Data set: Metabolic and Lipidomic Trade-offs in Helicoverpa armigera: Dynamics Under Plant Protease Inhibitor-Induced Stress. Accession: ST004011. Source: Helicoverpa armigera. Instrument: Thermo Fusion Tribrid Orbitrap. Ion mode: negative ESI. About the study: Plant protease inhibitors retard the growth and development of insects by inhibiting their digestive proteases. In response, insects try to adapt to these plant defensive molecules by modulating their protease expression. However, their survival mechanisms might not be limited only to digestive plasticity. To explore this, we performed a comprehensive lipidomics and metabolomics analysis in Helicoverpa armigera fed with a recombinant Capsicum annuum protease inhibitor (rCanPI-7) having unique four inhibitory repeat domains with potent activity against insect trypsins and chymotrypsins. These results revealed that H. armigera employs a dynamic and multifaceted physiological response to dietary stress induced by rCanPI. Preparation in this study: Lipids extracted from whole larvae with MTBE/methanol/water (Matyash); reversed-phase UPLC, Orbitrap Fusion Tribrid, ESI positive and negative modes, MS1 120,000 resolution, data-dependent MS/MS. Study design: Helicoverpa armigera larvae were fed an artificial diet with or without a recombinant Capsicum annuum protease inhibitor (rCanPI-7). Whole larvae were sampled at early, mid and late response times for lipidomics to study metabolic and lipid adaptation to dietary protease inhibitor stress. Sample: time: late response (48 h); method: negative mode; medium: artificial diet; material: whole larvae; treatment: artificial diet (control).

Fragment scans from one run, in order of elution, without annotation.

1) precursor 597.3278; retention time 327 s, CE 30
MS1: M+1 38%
94.0890 25
125.9320 25
151.0397 100
255.2321 27
305.2102 26
312.0118 24
403.7374 28
406.9114 31
485.2818 43
513.4332 25

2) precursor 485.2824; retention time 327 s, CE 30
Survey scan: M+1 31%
139.9718 2
140.8773 2
215.0826 2
248.2859 2
289.7609 2
434.1286 2
485.2826 100

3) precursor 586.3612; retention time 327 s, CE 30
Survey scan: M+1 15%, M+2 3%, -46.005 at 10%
130.0329 12
146.0822 23
147.0847 5
217.1188 13
218.1222 8
277.1227 100
278.1261 55
279.2330 11
280.2363 14
350.2895 4

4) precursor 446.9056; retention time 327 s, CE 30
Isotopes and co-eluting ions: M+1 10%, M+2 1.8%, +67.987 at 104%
146.9610 6
174.9559 100
242.9437 6

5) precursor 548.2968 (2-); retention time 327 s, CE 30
99.9806 8
169.1366 8
173.4899 43
196.0375 10
283.2643 94
317.3681 8
480.3084 100
693.5886 8
799.2032 8
912.7047 8

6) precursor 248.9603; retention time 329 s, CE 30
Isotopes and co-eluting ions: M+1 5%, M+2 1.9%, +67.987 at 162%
112.9854 100

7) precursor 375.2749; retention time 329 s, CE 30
78.9586 4
99.9741 4
102.9566 100
112.9853 19
131.8430 4
140.0151 4
170.9438 5
215.1010 4
247.0961 5

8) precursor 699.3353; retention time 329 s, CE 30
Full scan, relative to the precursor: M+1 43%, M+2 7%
100.9334 100
112.8943 6
117.9199 5
158.9753 69
247.1179 6
402.6751 6
406.9236 6
567.1451 6
640.3844 6

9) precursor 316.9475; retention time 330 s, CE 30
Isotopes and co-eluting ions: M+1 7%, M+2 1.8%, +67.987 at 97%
112.9853 100
173.4853 4

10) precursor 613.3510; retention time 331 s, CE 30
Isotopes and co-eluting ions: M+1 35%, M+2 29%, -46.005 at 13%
80.6206 26
82.0702 26
82.3829 25
90.1205 26
113.4967 29
126.7975 26
127.7293 27
161.4048 27
173.4865 100
282.8556 50

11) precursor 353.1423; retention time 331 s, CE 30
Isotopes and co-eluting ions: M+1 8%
100.9333 37
116.9282 81
148.8146 34
148.8220 53
148.8299 100
148.8386 55
148.8463 47
148.8537 33
148.9495 31
353.1423 66

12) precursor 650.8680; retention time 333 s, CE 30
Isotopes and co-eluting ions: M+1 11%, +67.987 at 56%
131.9874 6
134.9750 5
174.9559 98
219.1120 5
229.0005 7
242.9434 100
310.9310 15
374.2423 5
492.8300 6
